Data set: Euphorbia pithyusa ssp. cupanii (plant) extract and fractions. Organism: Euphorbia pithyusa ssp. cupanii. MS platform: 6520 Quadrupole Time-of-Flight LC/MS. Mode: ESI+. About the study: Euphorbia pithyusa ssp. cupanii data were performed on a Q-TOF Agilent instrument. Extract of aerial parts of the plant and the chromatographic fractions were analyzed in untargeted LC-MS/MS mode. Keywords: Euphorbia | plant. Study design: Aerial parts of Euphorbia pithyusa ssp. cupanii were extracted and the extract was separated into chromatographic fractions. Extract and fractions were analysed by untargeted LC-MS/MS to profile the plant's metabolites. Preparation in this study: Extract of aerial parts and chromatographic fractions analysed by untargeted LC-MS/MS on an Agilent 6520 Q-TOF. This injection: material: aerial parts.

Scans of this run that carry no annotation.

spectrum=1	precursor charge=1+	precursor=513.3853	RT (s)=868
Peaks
	299.2214,1000
	189.1073,821
	327.2521,755
	314.2442,451
	398.3034,384
	495.3795,269
	425.3314,253
	244.1964,241
	272.1989,223
	326.2478,221
	327.2708,202
	285.2093,189
	299.2559,169
	411.3088,163
	299.2408,151
	495.3994,132
	272.2105,128
	173.1092,109
	455.3414,100
	189.1314,96
	326.2659,96
	285.2209,96
	398.3375,94
	177.9576,93
	398.3241,91
	391.0677,81
	314.2799,73
	411.3292,72

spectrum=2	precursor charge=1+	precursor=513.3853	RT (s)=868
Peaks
	299.2216,1000
	327.2545,985
	314.2451,529
	94.0509,443
	425.3380,234
	258.1803,234
	481.3571,211
	299.2400,210
	218.1871,205
	383.2866,191
	189.1065,134
	398.3069,123
	119.0604,120
	258.1931,117
	178.1151,117
	314.2690,115
	326.2422,101
	481.3755,101
	192.1320,100
	327.2878,97
	218.1999,96
	313.2379,74
	328.2552,73
	242.8358,69
	189.9609,64
	229.1379,63
	192.1467,58
	119.0700,58

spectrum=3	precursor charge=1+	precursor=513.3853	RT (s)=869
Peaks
	327.2383,1000
	299.2126,611
	94.0486,523
	455.3232,507
	159.0887,323
	174.1146,309
	285.1928,293
	189.0978,293
	92.0328,290
	178.1079,262
	327.2590,238
	209.1221,232
	237.1740,219
	159.0971,208
	160.0979,197
	245.1609,196
	160.1061,173
	369.2517,166
	314.2295,155
	92.0394,141
	178.1190,136
	469.3724,127
	95.0934,116
	369.2625,116
	201.0974,102
	243.1527,95
	94.0550,89
	425.9266,87

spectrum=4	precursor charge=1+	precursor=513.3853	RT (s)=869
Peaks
	327.2376,1000
	189.1008,663
	402.2418,637
	299.2044,619
	174.1106,433
	173.1411,426
	189.1152,327
	148.0950,314
	299.2200,290
	398.2930,281
	145.0709,263
	94.0483,247
	455.3235,230
	91.0079,181
	314.2330,178
	145.0793,167
	402.2807,134
	189.1264,131
	148.1071,120
	299.2349,117
	327.2663,89
	314.7449,84
	455.3514,78
	314.2527,77
	327.2818,74
	173.1668,62
	314.8635,61
	299.8529,61

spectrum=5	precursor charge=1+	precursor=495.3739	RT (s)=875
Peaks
	495.3731,1000
	261.1649,131
	261.1766,68
	297.2347,48
	271.0497,45
	193.1398,39
	122.0860,33
	297.2467,19
	261.1970,15
	271.0618,13
	261.2190,12
	193.1615,10

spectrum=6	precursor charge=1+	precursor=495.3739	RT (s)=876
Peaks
	495.3755,1000
	253.2090,141
	311.2218,99
	429.3165,94
	305.0335,57
	436.4779,56
	429.3364,53
	209.9392,53
	436.4648,53
	253.2309,43
	434.9306,41
	436.5014,19
	434.9649,15
	311.2573,15
	305.3752,15
	416.7678,12

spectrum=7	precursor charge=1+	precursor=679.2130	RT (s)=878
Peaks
	379.1991,1000
	209.0984,980
	455.3422,516
	559.2817,434
	351.1044,418
	282.8703,393
	308.3603,390
	459.0935,384
	379.2218,375
	59.9153,266
	282.8846,262
	459.1062,235
	59.9213,214
	455.3676,194
	559.3055,187
	459.1223,147
	588.6262,139
	572.9168,130
	209.1396,116
	511.5629,113
	572.9341,105
	209.1509,89
	59.9285,73
	379.2563,73
	501.3791,67
	459.1383,54

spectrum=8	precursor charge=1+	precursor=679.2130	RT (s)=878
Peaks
	393.2430,1000
	429.0733,606
	351.0921,424
	393.3482,309
	393.3158,269
	393.3347,262
	352.1030,251
	450.6571,217
	351.1065,215
	352.1309,207
	351.2703,199
	368.9305,172
	352.1145,149
	351.2162,143
	352.1431,142
	393.3720,137
	402.3663,132
	429.1116,127
	643.6807,122
	240.8031,121
	393.3911,113
	509.2722,110
	535.7941,104
	364.1210,96
	351.2310,80
	233.8471,72
	569.0907,71
	348.7146,64

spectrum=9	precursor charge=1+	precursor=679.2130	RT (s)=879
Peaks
	351.1117,1000
	351.1328,368
	369.2231,311
	352.1082,266
	93.0449,240
	351.1829,231
	351.1492,188
	369.2355,144
	636.1259,131
	310.2582,111
	60.0703,87
	310.2717,82
	173.9481,79
	369.2612,49
	636.1576,43
	351.2257,41

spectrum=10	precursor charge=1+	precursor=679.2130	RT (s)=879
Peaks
	336.0683,1000
	405.2308,755
	351.0976,651
	335.1826,516
	351.1106,474
	477.2517,378
	351.6708,308
	54.9186,286
	289.1492,261
	335.1938,258
	435.9666,242
	219.2712,200
	477.2691,179
	336.2405,154
	405.2707,145
	351.6903,145
	518.6885,137
	289.1634,133
	336.0873,132
	514.7357,117
	54.9246,115
	351.1256,102
	219.8012,101
	435.9819,97
	279.9874,91
	289.1748,91
	518.7037,88
	336.1227,86

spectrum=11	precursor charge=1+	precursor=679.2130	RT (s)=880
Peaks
	351.0936,1000
	159.1232,317
	159.1317,214
	351.1290,119
	292.8816,85
	351.1920,78
	351.1458,53
	117.0415,51
	273.0962,48

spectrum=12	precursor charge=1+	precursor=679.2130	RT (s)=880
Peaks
	351.1150,1000
	351.1348,183
	351.3601,151
	351.1557,99
	254.0105,99
	351.1676,80
	351.7950,64
	217.8404,60
	337.0063,57
	490.4741,57
	408.3334,55
	217.8522,40

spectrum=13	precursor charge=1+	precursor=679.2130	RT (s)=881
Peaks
	351.0937,1000
	246.1716,311
	351.1129,162
	607.0772,143
	114.0039,132
	351.2343,127
	351.1277,108
	336.0710,106
	156.9865,94
	607.1000,83
	129.0835,72
	352.0989,68
	611.3759,49
	520.5150,48
	637.0830,46

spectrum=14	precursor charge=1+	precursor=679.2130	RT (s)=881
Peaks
	351.1096,1000
	295.1057,251
	295.1257,99
	351.1448,74
	479.3622,67
	295.1377,49
	465.6912,49

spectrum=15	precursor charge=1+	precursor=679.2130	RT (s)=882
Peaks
	336.0681,1000
	351.0917,879
	637.0836,734
	336.0835,490
	497.5082,464
	352.2479,435
	661.3629,394
	417.3882,361
	353.7512,270
	661.3815,172
	336.1006,152
	637.1278,140
	447.2714,139
	417.4012,124
	447.2502,116
	351.2934,107
	353.7739,98
	637.1519,82
	497.5448,76
	352.2961,74
	336.1393,68
	336.1204,58
	72.9423,58
	351.3066,49
	447.2855,42

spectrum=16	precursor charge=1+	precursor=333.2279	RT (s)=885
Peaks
	79.0644,1000
	79.0702,493
	77.8709,57
	213.2582,46

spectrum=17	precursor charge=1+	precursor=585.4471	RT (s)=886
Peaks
	57.0438,1000
	95.0990,873
	109.1148,734
	79.0664,710
	55.0649,649
	121.1165,584
	69.0810,416
	293.2103,408
	159.1347,357
	95.0624,312
	97.1136,293
	143.1017,286
	233.2104,260
	101.0758,257
	67.0660,234
	91.0674,229
	79.0726,227
	339.2913,212
	183.1324,207
	173.1523,195
	121.1266,192
	195.1348,191
	149.1142,183
	169.1143,173
	247.2253,162
	275.2220,160
	95.1080,154
	109.1246,154

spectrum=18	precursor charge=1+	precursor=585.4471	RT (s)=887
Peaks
	81.0426,1000
	81.0803,586
	91.0626,573
	173.1429,546
	79.0623,540
	509.3616,501
	157.1113,407
	69.0768,352
	121.1128,334
	237.0648,331
	147.1266,311
	237.1751,292
	81.0487,277
	197.1413,276
	107.0965,265
	55.0623,209
	95.0961,208
	131.0943,202
	68.0950,191
	243.2220,187
	223.9344,184
	93.0793,183
	115.0719,181
	69.0836,178
	67.0615,175
	81.0598,173
	115.0649,173
	135.1293,156

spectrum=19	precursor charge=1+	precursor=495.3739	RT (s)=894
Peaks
	95.0944,1000
	123.1290,917
	463.3252,557
	123.1403,386
	368.0213,370
	156.1761,359
	95.1145,173
	309.1864,158
	123.1494,144
	368.0443,118
	95.1265,102
	196.0431,96
	59.0830,82
	309.2014,76
	123.1643,68

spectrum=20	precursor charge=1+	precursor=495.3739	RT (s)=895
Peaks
	495.3764,1000
	248.9059,144
	463.3549,122
	320.0717,102
	129.9784,88
	136.9442,81
	320.0915,58
	163.8646,48
	462.7899,40
	129.9927,23
	320.1063,18
	163.8775,17
	463.3850,15

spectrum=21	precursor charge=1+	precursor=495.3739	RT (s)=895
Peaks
	495.3730,1000
	192.1297,113
	192.1400,63
	129.0839,40
	222.0756,34
	259.3247,26
	122.1597,19
	192.1565,19
	489.7823,19
	94.0613,17
	361.9301,13
	129.0958,11
	192.2147,9
	192.1676,8
	192.1861,7
	222.0935,7

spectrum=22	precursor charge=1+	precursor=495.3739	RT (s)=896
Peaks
	495.3715,1000
	463.3343,588
	463.3218,439
	463.3743,183
	464.3479,123
	136.8669,113
	463.3495,112
	318.7366,110
	308.8288,106
	459.8369,89
	151.8559,58
	464.3688,50
	188.0653,49
	459.8565,41
	136.8798,36
	314.3268,35
	308.8504,35
	463.4182,31

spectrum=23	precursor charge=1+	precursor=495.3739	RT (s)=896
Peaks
	495.3710,1000
	127.0630,545
	463.3275,165
	463.3462,139
	127.0843,136
	207.1037,134
	492.2323,133
	354.9464,106
	321.2360,86
	127.0992,55
	127.1100,45
	207.1201,38
	321.2471,38
	354.9650,31
	307.0974,28
	127.1315,26

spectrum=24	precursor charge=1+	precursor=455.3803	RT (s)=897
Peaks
	93.0788,1000
	133.1110,810
	119.0948,760
	95.0946,642
	151.1227,583
	69.0420,553
	147.1250,490
	57.0792,486
	109.1086,485
	105.0795,483
	121.1095,478
	137.0701,447
	81.0776,406
	201.1734,398
	55.0610,397
	239.1897,383
	71.0938,358
	79.0636,329
	197.1450,311
	139.1192,306
	123.1288,299
	165.1367,291
	155.0969,272
	111.0905,270
	191.1546,246
	199.1613,240
	137.1025,238
	57.0857,235

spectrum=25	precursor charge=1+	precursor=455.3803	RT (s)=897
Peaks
	145.1110,1000
	107.0940,974
	79.0625,601
	147.1256,581
	55.0260,544
	165.1372,498
	185.1437,453
	193.1319,423
	137.0684,420
	123.1251,385
	135.1249,328
	69.0414,321
	123.0891,320
	109.0727,291
	59.0575,277
	67.0623,269
	105.0788,260
	159.1249,259
	81.0783,256
	161.1413,254
	97.0738,253
	95.0946,252
	109.1097,245
	125.1062,241
	69.0777,240
	137.0776,225
	107.1017,203
	165.1464,179

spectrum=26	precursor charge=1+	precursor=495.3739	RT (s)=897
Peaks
	193.1288,1000
	193.1407,526
	208.1314,405
	477.3429,319
	208.1407,261
	193.1552,211
	463.3323,206
	199.9458,161
	131.0953,155
	477.3248,149
	435.3099,134
	208.1534,115
	433.9793,114
	477.3573,96
	78.9853,94
	463.3521,91
	79.8683,79
	253.1846,78
	253.1959,54
	435.3270,50
	193.1936,48
	78.9909,48
	131.1059,48
	208.1814,44
	79.8773,42

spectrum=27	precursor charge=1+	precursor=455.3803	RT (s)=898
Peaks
	93.0822,1000
	81.0821,929
	147.1326,857
	109.1177,842
	119.1006,653
	95.0991,647
	107.1006,575
	185.1512,553
	111.0943,529
	219.1938,516
	143.1016,500
	125.1125,496
	105.0844,476
	133.1162,401
	157.1193,389
	197.1522,385
	145.1162,322
	81.0901,304
	135.0958,299
	165.1441,296
	271.2267,287
	91.0677,278
	69.0823,235
	123.1322,212
	147.1431,211
	109.1284,193
	351.2951,180
	135.1064,179

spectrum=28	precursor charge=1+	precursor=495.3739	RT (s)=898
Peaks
	495.3761,1000
	297.2199,143
	463.3117,90
	463.3668,65
	463.3538,59
	483.0836,37
	331.0768,36
	463.3816,27
	306.7764,27
	451.2325,26
	463.4006,16
	145.1830,16
	483.1039,15
	297.2681,15
	145.1933,13

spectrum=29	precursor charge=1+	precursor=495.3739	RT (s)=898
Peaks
	495.3757,1000
	119.0983,106
	451.3490,77
	349.0252,35
	349.0438,22
	119.1196,19
	372.2296,14
	451.3922,11
	119.1268,10
	119.1356,8
	203.1801,7

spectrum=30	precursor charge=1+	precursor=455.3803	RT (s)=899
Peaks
	147.1327,1000
	69.0818,755
	81.0822,708
	95.0992,645
	173.1511,599
	93.0827,537
	125.1094,479
	105.0833,471
	159.1340,421
	57.0441,380
	109.1156,337
	79.0665,304
	309.2459,301
	71.0613,288
	55.0274,266
	147.1435,266
	111.0955,252
	175.1289,246
	69.0448,242
	129.0853,238
	191.1621,238
	81.0890,221
	91.0662,214
	123.1315,212
	136.1338,199
	121.1150,196
	163.1279,194
	119.1015,183

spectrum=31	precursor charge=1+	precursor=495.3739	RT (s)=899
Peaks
	495.3756,1000
	463.3441,119
	409.3009,49
	409.3174,40
	492.5635,33
	107.0975,31
	394.0395,23
	463.3885,22
	463.3730,21
	409.3348,20
	266.3136,16
	325.2411,16
	78.1024,15
	266.3258,12
	107.1090,11
	78.1083,11
	237.7478,5

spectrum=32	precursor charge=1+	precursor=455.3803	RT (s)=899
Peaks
	107.0992,1000
	121.1165,639
	111.0956,534
	171.1342,442
	119.1009,334
	107.1081,292
	137.1134,271
	203.1643,260
	133.1168,259
	105.0848,240
	123.0966,227
	165.1452,220
	285.2449,201
	163.1263,191
	69.0823,168
	81.0833,164
	201.1483,161
	93.0844,153
	55.0651,151
	231.2332,144
	123.1316,136
	135.0947,131
	113.0741,129
	111.1299,126
	269.2027,124
	83.0987,124
	111.1059,124
	79.0676,121

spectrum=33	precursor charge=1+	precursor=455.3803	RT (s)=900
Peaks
	107.0992,1000
	55.0654,884
	133.1161,845
	109.0794,836
	119.1007,724
	171.1345,723
	109.1152,637
	111.0947,578
	109.0864,495
	59.0592,428
	175.1643,418
	151.1282,410
	147.1325,394
	193.1402,387
	135.0968,381
	123.1313,381
	105.0857,336
	109.1256,324
	285.2154,316
	137.0734,310
	163.1277,305
	215.1990,301
	79.0656,299
	57.0440,292
	83.0982,291
	179.1237,273
	157.1189,258
	213.1817,251

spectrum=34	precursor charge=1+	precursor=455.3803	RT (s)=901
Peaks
	111.0903,1000
	59.0573,928
	171.1285,853
	161.1063,759
	159.1269,615
	107.0942,612
	55.0257,542
	123.0910,485
	55.0631,432
	161.1180,428
	121.1120,384
	219.1852,330
	137.1057,289
	69.0779,275
	119.0960,242
	243.1849,235
	125.1051,227
	95.0961,226
	185.1465,210
	147.1288,195
	111.1113,194
	131.0944,192
	213.1739,187
	189.1358,184
	267.2215,180
	203.1550,175
	207.1846,166
	55.0328,157

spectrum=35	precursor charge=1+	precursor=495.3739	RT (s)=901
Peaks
	495.3761,1000
	143.0983,442
	159.1269,308
	492.0427,127
	143.1148,119
	461.3533,103
	85.9044,64
	159.1519,63
	492.0664,61
	440.7390,58
	143.1313,47
	344.8965,32
	141.8497,29
	94.9245,25

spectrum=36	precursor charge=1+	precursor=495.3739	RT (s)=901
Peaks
	109.0738,1000
	495.3736,991
	463.3258,328
	109.0944,173
	230.2128,122
	109.1386,77
	463.3480,71
	466.3216,69
	109.1181,50

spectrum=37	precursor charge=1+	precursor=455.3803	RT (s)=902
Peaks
	119.0950,1000
	107.0949,480
	159.1273,456
	147.1276,434
	81.0781,402
	83.0593,337
	149.1069,312
	69.0796,308
	79.0638,279
	55.0637,266
	231.1843,228
	93.0784,206
	165.1385,175
	255.2139,174
	69.0418,169
	147.1373,157
	79.0703,155
	158.1226,154
	227.1877,147
	163.1217,144
	185.1446,139
	267.2187,135
	135.1283,115
	203.1541,112
	111.0909,107
	81.0843,106
	170.1196,106
	121.1108,100

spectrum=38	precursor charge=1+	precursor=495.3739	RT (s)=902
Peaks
	495.3734,1000
	241.1832,135
	169.0688,114
	463.3418,98
	269.2452,73
	193.1407,57
	433.2662,50
	100.9627,44
	269.2635,37
	241.2134,32
	318.7892,21
	159.9217,21
	150.1669,19
	100.9704,19
	357.0826,18
	169.0973,17
	483.7109,16
	433.2974,13
	357.1057,13
	463.3969,12
	269.2785,11
	485.1605,9
	140.8982,7
	318.8083,6

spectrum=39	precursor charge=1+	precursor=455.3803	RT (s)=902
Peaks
	81.0828,1000
	147.1312,811
	201.1834,661
	107.1010,637
	119.1012,585
	55.0277,580
	121.1149,541
	145.1176,520
	111.0963,444
	361.8109,443
	173.1496,413
	123.0958,375
	85.0416,317
	159.1324,278
	199.1660,271
	135.1310,244
	111.1041,233
	137.1485,226
	213.1796,220
	109.0793,209
	125.1096,209
	149.1122,184
	185.1516,184
	71.0614,176
	250.1932,172
	119.1123,171
	95.0613,170
	156.1120,169

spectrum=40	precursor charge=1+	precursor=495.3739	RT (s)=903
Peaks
	325.2273,1000
	193.1304,696
	232.2180,548
	77.0468,375
	478.9331,307
	232.2338,277
	409.2812,264
	193.1442,252
	478.9464,234
	320.7344,232
	409.5001,220
	325.2598,207
	409.2961,132
	342.3002,122
	352.9862,117
	325.2750,97
	232.2482,68
	325.2850,63
	391.8437,60
	165.9050,58
	193.1735,58
	192.8592,52
	409.3123,46
	478.9702,45
	325.3038,40

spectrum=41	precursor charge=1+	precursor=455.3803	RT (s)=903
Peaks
	105.0795,1000
	147.1274,945
	135.1266,662
	133.1115,570
	179.0979,411
	159.1289,405
	163.1579,381
	203.1567,370
	123.1265,360
	213.1751,355
	161.1390,355
	107.0982,282
	189.1735,274
	81.0788,270
	157.1136,263
	133.0764,259
	109.1115,254
	305.2365,248
	119.0997,230
	147.1393,218
	135.0907,189
	95.0928,181
	125.1040,174
	363.2815,171
	133.1248,168
	213.1891,164
	171.1275,162
	185.1449,162

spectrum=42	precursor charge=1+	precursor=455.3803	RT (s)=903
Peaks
	81.0790,1000
	119.0950,899
	107.0943,867
	121.1098,601
	191.1533,518
	211.1552,447
	231.1865,447
	105.0801,399
	201.1768,382
	107.1038,352
	229.1672,336
	59.0577,333
	151.1231,323
	67.0635,298
	117.0785,295
	242.2102,287
	95.0959,286
	157.1110,282
	159.1244,277
	69.0444,258
	149.1060,257
	201.1899,252
	131.0938,250
	267.2189,250
	231.2017,245
	137.1044,242
	186.1496,230
	147.0920,198

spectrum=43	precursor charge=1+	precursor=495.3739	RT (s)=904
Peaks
	145.0732,1000
	454.3507,730
	463.3241,662
	454.3645,513
	216.1218,456
	409.2797,446
	341.6920,445
	147.0829,343
	341.7059,275
	147.0924,184
	431.5007,175
	463.3420,175
	216.1385,172
	333.2046,155
	145.0969,150
	454.3890,139
	147.1003,128
	333.2196,121
	341.7220,98
	463.3585,97
	409.3142,81
	145.1151,79
	389.3640,68
	469.6686,58
	463.4178,50
	389.3468,49

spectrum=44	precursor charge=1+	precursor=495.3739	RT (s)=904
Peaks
	495.3744,1000
	349.8089,20
	274.1270,14
	469.2173,14
	294.2054,14
	154.9156,7

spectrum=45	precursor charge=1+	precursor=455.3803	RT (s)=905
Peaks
	81.0832,1000
	109.0797,592
	147.1337,523
	119.0997,500
	165.1454,488
	111.0958,454
	169.1167,452
	163.1270,431
	57.0436,403
	131.0997,358
	59.0586,337
	95.0971,333
	173.1502,307
	109.1162,305
	97.0787,267
	153.1439,253
	229.1765,252
	121.1161,245
	105.0857,235
	185.1523,216
	161.1498,215
	143.1013,212
	109.1228,206
	81.0919,205
	79.0651,202
	187.1646,201
	173.1610,180
	119.0857,174

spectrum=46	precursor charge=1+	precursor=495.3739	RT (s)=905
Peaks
	495.3733,1000
	463.3502,258
	205.2008,126
	259.1107,49
	463.3715,47
	465.6746,30
	450.8707,26
	259.1215,24
	447.3172,22
	463.3963,21
	259.1334,20
	205.2300,17
	162.9415,13

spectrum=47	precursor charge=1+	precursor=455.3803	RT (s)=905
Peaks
	121.1163,1000
	119.0997,969
	109.1152,874
	95.0985,871
	135.0957,863
	81.0823,848
	173.1497,525
	59.0589,520
	161.1497,482
	203.1620,465
	157.1150,412
	121.1248,377
	133.1171,372
	185.1521,357
	83.0981,357
	109.1247,347
	105.0839,318
	147.1322,311
	93.0812,303
	135.1047,287
	163.1279,280
	107.1015,269
	67.0649,250
	171.1347,231
	123.0975,210
	121.0767,208
	83.1074,159
	95.1171,150

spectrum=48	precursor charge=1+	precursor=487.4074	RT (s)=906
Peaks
	145.1169,1000
	121.1170,782
	107.1001,740
	133.1189,554
	159.1325,475
	69.0834,465
	157.1188,410
	131.0993,396
	187.1671,390
	105.0826,357
	223.1703,311
	179.1631,302
	206.1241,287
	95.1000,287
	315.2515,280
	67.0654,276
	173.1458,271
	161.1515,237
	177.1796,227
	238.1888,222
	99.0933,214
	55.0668,213
	131.1076,205
	325.2782,193
	92.0011,182
	189.1490,180
	195.1979,170
	119.0990,158

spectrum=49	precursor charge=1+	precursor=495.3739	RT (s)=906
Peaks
	495.3728,1000
	463.3476,143
	246.9280,61
	133.1185,45
	325.2377,36
	133.1301,19
	246.9409,18
	320.2770,18
	463.3894,15
	448.5385,14
	307.7942,14
	246.9570,7
	380.9864,7

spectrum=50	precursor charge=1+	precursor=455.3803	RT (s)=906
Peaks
	109.1161,1000
	67.0645,874
	159.1346,730
	109.0768,679
	69.0818,634
	93.0825,604
	147.1329,492
	133.1160,484
	296.2709,445
	159.1453,394
	95.0610,322
	143.1085,314
	135.1318,308
	211.1709,300
	143.1017,298
	175.1289,288
	133.1240,267
	173.1497,260
	111.0947,252
	199.1664,250
	161.1472,243
	189.1462,233
	105.0824,226
	92.0746,226
	123.1316,221
	67.0735,217
	252.2113,211
	95.0706,201

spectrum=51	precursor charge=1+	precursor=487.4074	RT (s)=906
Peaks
	161.1485,1000
	105.0845,813
	285.1975,670
	148.1033,668
	131.0998,655
	71.0600,647
	121.1153,639
	96.1019,619
	119.1009,577
	133.1157,564
	69.0807,549
	55.0646,486
	302.2521,462
	97.0783,445
	267.2270,445
	91.0660,416
	169.1144,407
	81.0828,389
	201.1482,388
	315.2568,379
	285.2147,349
	219.1576,332
	174.1591,325
	117.0845,323
	130.0893,301
	171.1356,280
	145.1168,279
	455.3852,277
